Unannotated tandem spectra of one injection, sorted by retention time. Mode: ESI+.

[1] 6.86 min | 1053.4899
strong (>30%): 887.367 951.425 989.434 1053.488
medium (5-30%): 533.240 565.262 727.331 729.347 745.336 855.340 919.391 957.406 1021.459
weak (<5%): 713.315

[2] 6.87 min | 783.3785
strong (>30%): 349.126 515.226 621.325 677.278 783.376
medium (5-30%): 184.073 305.135 351.141 358.755 471.235 547.255 589.296
weak (<5%): 207.099 530.972

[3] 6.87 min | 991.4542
strong (>30%): 713.312 889.383 991.450
medium (5-30%): 121.103 369.150 533.234 535.252 695.302 697.319 699.333 715.328 727.329 746.187
weak (<5%): 569.474

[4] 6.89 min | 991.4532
strong (>30%): 715.330 889.384 991.450
medium (5-30%): 369.152 535.254 563.250 697.323 699.335 857.351
weak (<5%): 713.310

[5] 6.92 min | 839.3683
strong (>30%): 531.221 673.247 775.314 839.368
medium (5-30%): 345.093 351.141 383.167 513.209 515.223 547.252 563.244 705.276 737.302 747.415

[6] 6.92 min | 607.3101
strong (>30%): 369.152 607.310
medium (5-30%): 203.052

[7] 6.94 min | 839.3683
strong (>30%): 351.141 531.219 673.247 775.314 839.368
medium (5-30%): 345.095 383.168 389.194 513.211 515.227 563.247 705.273 737.300
weak (<5%): 163.076

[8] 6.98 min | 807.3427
strong (>30%): 531.222 705.273 807.340
medium (5-30%): 253.251 300.841 313.124 351.139 383.168 438.324 515.225 515.412 545.234 547.256 563.248

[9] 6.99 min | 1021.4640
strong (>30%): 855.341 919.391 957.408 1021.462
medium (5-30%): 171.066 367.136 453.119 533.237 565.266 695.303 697.314 713.313 727.328 887.371

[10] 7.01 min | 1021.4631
strong (>30%): 855.342 919.394 957.408 1021.461
medium (5-30%): 367.137 533.237 565.262 695.304 697.321 713.313 729.341 745.337 887.364
weak (<5%): 727.332

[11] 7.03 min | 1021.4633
strong (>30%): 533.236 697.321 713.313 855.341 957.409 1021.462
medium (5-30%): 367.135 695.305 887.369 919.394 989.432
weak (<5%): 815.381

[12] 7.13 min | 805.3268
strong (>30%): 703.257 805.325
medium (5-30%): 349.126 511.191 513.209 529.205
weak (<5%): 543.219 561.227 631.272 671.231

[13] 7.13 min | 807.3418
strong (>30%): 351.142 515.226 531.220 705.272 807.341
medium (5-30%): 377.120 513.211 563.247 673.247
weak (<5%): 215.053 747.488

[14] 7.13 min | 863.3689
strong (>30%): 761.299 863.365
medium (5-30%): 369.168 385.163 399.127 415.124 417.137 545.200 579.208
weak (<5%): 163.076 549.192

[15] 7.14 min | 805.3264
strong (>30%): 703.257 805.325
medium (5-30%): 349.126 529.206
weak (<5%): 163.076 381.152 388.322 410.265 437.258 664.013 671.232 675.247 747.512

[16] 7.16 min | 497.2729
strong (>30%): 207.099 313.162 497.272
weak (<5%): 185.042

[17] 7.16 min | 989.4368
strong (>30%): 533.237 697.319 887.368 989.435
medium (5-30%): 367.136 543.215 695.305 713.311 976.976
weak (<5%): 407.175 717.925 758.368

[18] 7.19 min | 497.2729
strong (>30%): 207.099 313.162 497.273
weak (<5%): 288.995

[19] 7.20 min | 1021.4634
strong (>30%): 529.205 855.340 919.396 957.401 1021.460
medium (5-30%): 278.109 334.669 349.126 631.275 679.314 695.302 746.259 887.370 989.437

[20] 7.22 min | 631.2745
strong (>30%): 529.205
medium (5-30%): 207.099 345.095 369.169 371.184 387.178

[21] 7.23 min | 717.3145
strong (>30%): 717.313
medium (5-30%): 537.502 619.240 643.246 644.249 699.304
weak (<5%): 57.888 125.935 139.997 362.874 546.936

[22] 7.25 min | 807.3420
strong (>30%): 383.168 531.220 705.273 807.340
medium (5-30%): 351.141 373.200 389.194 513.210 515.221 545.237 547.251 563.247 633.291 673.250

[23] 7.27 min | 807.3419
strong (>30%): 531.221 705.274 807.340
medium (5-30%): 209.116 345.095 351.141 383.167 389.194 513.211 515.224 545.234 547.251 563.243 633.285

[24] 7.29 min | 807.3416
strong (>30%): 351.142 531.220 705.272 807.339
medium (5-30%): 65.044 78.108 232.031 389.191 513.211 515.226 547.082 563.248 601.187 673.233

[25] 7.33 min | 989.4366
strong (>30%): 887.367 989.437
medium (5-30%): 533.241 565.263 713.319 727.334 729.350 745.338 855.330
weak (<5%): 529.208 547.250 711.350 747.521 957.415

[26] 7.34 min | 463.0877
strong (>30%): 287.055
medium (5-30%): 463.088

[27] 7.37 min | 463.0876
strong (>30%): 287.055
medium (5-30%): 463.088

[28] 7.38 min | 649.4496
strong (>30%): 177.089 193.120 207.099 223.130 253.141
medium (5-30%): 269.172 283.152 299.183 369.225 531.220
weak (<5%): 59.050 131.107

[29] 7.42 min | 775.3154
strong (>30%): 351.142 531.221 673.247 775.315
medium (5-30%): 135.081 163.076 181.086 345.095 513.211 515.226
weak (<5%): 121.102

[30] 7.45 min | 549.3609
strong (>30%): 163.073 177.088 207.099 223.130 253.141
medium (5-30%): 131.107 179.104 193.119 209.115 239.125 269.136 283.151 315.177 369.225

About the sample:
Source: Penstemon hirsutus
Acquired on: Orbitrap Fusion
Setting: botanical garden, adult live plants
Material: leaf
Title: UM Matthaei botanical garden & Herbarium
